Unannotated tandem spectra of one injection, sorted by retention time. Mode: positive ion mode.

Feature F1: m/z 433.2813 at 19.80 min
71.084 5
99.081 6
161.091 7
191.071 10
205.085 100
206.087 13
219.102 9
229.156 6
299.199 10
317.212 9

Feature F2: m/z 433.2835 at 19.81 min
99.080 8
161.094 7
191.069 12
205.085 100
206.088 12
219.098 8
229.153 5
257.191 4
299.198 9
317.211 8

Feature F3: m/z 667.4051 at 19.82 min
205.085 20
259.136 4
271.205 5
315.193 100
316.203 19
317.208 23
333.206 59
334.206 7
335.221 14
336.225 5

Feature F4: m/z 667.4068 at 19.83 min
191.072 9
205.084 16
219.100 7
315.194 100
316.197 20
317.207 27
318.212 9
333.205 60
334.212 12
335.218 20

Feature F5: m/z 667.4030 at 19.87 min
191.071 4
205.084 23
259.132 7
315.194 100
316.196 20
317.206 31
318.210 7
333.205 49
334.204 15
335.217 20

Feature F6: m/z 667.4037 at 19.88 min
205.086 24
219.101 4
259.136 7
297.183 4
315.195 100
316.201 23
317.209 32
333.204 50
334.209 15
335.218 17

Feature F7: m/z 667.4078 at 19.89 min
205.086 25
271.208 7
315.194 100
316.198 19
317.206 22
318.213 9
333.205 46
334.209 19
335.224 14
336.220 6

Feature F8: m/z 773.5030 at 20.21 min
184.092 8
259.203 32
333.240 18
334.244 13
335.253 41
336.267 8
611.463 100
612.477 50
613.482 9
737.496 11

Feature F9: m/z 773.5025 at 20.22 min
259.206 23
261.253 7
333.242 22
335.256 29
611.465 100
612.460 51
613.458 18
755.522 11
756.474 7
756.570 8

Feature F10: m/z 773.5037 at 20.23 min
241.191 11
259.205 29
260.204 9
333.240 17
335.256 36
336.247 9
611.465 100
612.473 38
755.487 8
773.497 9

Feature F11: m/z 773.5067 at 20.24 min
184.076 7
231.206 7
259.207 19
333.244 13
335.257 30
336.256 8
611.466 100
612.468 35
613.468 13
773.506 15

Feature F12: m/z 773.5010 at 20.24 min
184.076 14
259.203 26
333.237 19
334.239 10
335.264 28
335.363 8
611.466 100
612.462 52
613.482 8
773.510 24

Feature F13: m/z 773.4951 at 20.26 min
184.070 10
259.204 30
260.205 10
333.241 23
335.257 41
336.252 10
611.470 100
612.469 47
613.461 16
755.530 11

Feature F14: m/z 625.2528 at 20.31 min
477.202 26
521.252 37
538.258 73
539.273 27
565.236 100
566.236 60
581.269 27
607.246 44
608.268 70
609.267 29

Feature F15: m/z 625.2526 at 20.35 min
538.247 4
538.328 3
565.257 5
566.266 6
566.348 4
582.264 3
607.257 5
608.262 8
609.217 3
625.261 100

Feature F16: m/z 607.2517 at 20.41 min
547.241 5
607.254 100

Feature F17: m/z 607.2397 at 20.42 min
188.134 5
547.244 6
548.274 5
607.246 100

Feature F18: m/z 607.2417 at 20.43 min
153.144 61
205.079 69
547.227 100

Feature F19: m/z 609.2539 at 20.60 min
243.170 38
550.236 42
551.279 41
591.250 100
592.265 84

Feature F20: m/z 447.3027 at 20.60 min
85.099 11
113.096 13
161.093 7
162.093 6
191.068 19
205.084 100
206.088 15
219.096 13
299.198 18
317.204 16

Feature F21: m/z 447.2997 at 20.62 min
113.096 8
161.096 6
191.070 8
205.085 100
206.088 14
219.100 13
243.174 6
299.199 9
317.209 11
318.215 4

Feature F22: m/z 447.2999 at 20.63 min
85.101 5
113.094 11
191.068 12
205.086 100
206.089 16
219.101 15
243.175 5
271.208 5
299.201 9
317.213 12

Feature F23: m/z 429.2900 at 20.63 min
85.102 9
113.093 9
159.080 9
187.074 8
189.086 8
191.071 13
205.082 100
206.087 15
219.102 14
299.209 9

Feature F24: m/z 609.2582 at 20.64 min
531.229 2
532.213 1
549.244 1
550.237 1
550.298 1
559.235 1
591.261 11
592.270 4
593.271 1
609.267 100

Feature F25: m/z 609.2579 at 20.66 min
531.241 14
532.240 8
549.254 8
550.260 6
559.231 14
560.221 5
591.260 100
592.258 34
592.349 12
593.263 11

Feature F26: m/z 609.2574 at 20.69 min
531.230 8
559.231 12
591.257 100
592.258 34
593.263 5

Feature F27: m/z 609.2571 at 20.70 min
531.237 15
549.240 5
559.222 13
591.260 100
591.396 7
592.266 35

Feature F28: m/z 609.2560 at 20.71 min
531.256 9
532.233 5
550.251 7
559.229 10
560.224 4
577.247 5
591.257 100
592.260 26
593.268 8

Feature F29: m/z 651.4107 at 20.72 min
205.084 68
206.092 14
229.156 15
243.176 15
299.198 100
300.199 24
317.211 25
615.397 36
616.406 19
633.411 26

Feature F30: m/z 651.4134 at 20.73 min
205.086 89
243.173 20
299.200 100
300.200 22
317.210 39
335.218 16
597.388 20
615.407 48
616.397 27
633.398 39

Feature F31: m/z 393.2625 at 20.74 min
67.051 9
91.061 8
95.088 6
117.070 28
358.240 5
376.258 100
377.261 32

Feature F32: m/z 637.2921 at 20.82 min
240.075 6
469.102 6
525.172 13
581.242 78
582.228 29
583.247 9
637.297 100

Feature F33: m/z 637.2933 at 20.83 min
393.085 8
525.174 10
581.242 100
582.249 37

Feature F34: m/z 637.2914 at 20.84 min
337.027 4
393.079 6
525.175 7
525.234 7
581.237 100
582.247 23
583.314 5

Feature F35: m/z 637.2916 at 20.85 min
337.018 5
360.751 4
393.084 5
525.186 13
526.292 4
581.239 100
582.239 38
582.684 4
583.253 6

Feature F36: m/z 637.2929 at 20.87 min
393.026 4
393.083 7
525.169 10
525.214 6
581.239 100
582.251 24
583.253 5

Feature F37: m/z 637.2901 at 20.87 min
337.024 5
393.075 5
525.194 18
581.237 100
582.245 34
583.252 9

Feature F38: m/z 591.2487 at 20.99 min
147.134 5
589.245 12
591.256 100

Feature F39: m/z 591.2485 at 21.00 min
189.085 31
219.188 31
260.229 41
589.247 100

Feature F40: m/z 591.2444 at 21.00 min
259.198 41
283.198 46
313.254 41
398.189 38
530.197 30
589.242 100

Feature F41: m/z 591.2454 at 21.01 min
211.157 50
531.229 58
589.243 100

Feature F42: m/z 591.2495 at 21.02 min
265.242 3
283.238 3
289.136 3
531.307 3
583.207 4
589.257 5
591.256 100

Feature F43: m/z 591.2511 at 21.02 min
283.202 4
476.818 3
589.241 5
591.256 100

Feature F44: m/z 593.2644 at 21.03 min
337.312 5
389.154 5
533.261 6
591.254 58
593.271 100

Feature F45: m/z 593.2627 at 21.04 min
505.176 7
533.247 8
567.748 9
591.259 100

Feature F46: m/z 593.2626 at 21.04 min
533.240 11
533.333 9
591.254 100

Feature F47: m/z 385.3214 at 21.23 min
57.038 11
61.029 10
75.048 4
83.082 4
97.096 4
117.054 100
118.057 9

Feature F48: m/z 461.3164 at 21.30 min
109.100 24
110.113 7
191.067 10
205.085 100
206.087 9
215.139 7
219.100 14
243.174 8
299.195 10
317.209 13

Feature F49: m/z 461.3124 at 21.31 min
109.099 18
127.108 7
191.071 19
205.086 100
206.086 11
219.101 11
229.156 9
299.195 8
317.215 8
318.224 11

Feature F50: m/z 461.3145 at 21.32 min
109.100 31
127.115 8
161.092 8
189.085 10
191.071 16
205.086 100
206.087 14
229.154 8
299.199 16
318.217 10

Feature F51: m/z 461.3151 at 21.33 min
109.100 18
161.092 8
191.072 10
205.083 100
205.140 8
206.089 12
219.098 17
257.183 11
299.192 7
317.210 14

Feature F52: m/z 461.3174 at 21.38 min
127.111 14
161.096 7
191.070 20
205.085 100
206.085 13
243.171 8
257.179 8
299.232 11
317.210 16
318.212 8

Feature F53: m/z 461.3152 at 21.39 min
127.109 9
161.099 5
191.069 18
205.085 100
206.087 14
219.099 14
229.159 6
243.177 7
299.198 13
317.212 15

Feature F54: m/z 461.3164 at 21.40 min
109.099 6
127.112 10
191.070 14
205.085 100
206.089 17
219.100 10
229.158 6
243.175 7
299.202 14
317.211 20

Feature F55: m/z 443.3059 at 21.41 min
127.109 11
161.090 12
175.072 8
191.069 23
205.085 100
206.093 8
219.105 9
243.180 8
257.187 10
317.214 8

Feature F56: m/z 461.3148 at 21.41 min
127.111 12
161.094 4
191.068 12
205.086 100
206.087 12
219.102 10
229.154 6
243.170 7
299.202 9
317.210 15

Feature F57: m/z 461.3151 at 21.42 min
127.111 10
161.094 4
191.069 9
205.085 100
206.088 11
219.103 8
229.157 5
243.173 5
299.200 10
317.210 14

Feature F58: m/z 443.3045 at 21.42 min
127.114 8
161.094 12
191.068 9
205.086 100
206.089 13
215.138 6
219.102 5
229.159 10
243.174 7
299.198 8

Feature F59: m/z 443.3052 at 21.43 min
127.111 8
161.096 16
187.076 9
191.069 19
205.085 100
206.089 10
219.103 16
229.159 11
243.172 6
299.198 9

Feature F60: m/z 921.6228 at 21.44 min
205.088 4
299.198 9
317.208 14
443.315 93
444.314 37
445.310 4
461.327 100
462.331 36
463.327 6
695.728 4

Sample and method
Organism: Eremophila subfloccosa
Mass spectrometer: micrOTOF-Q II
Study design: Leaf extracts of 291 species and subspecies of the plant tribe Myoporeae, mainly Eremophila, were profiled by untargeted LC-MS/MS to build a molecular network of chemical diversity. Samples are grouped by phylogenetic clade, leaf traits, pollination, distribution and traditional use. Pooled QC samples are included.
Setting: eremean
Phylogenetic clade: h14
Material: leaf extract
Project: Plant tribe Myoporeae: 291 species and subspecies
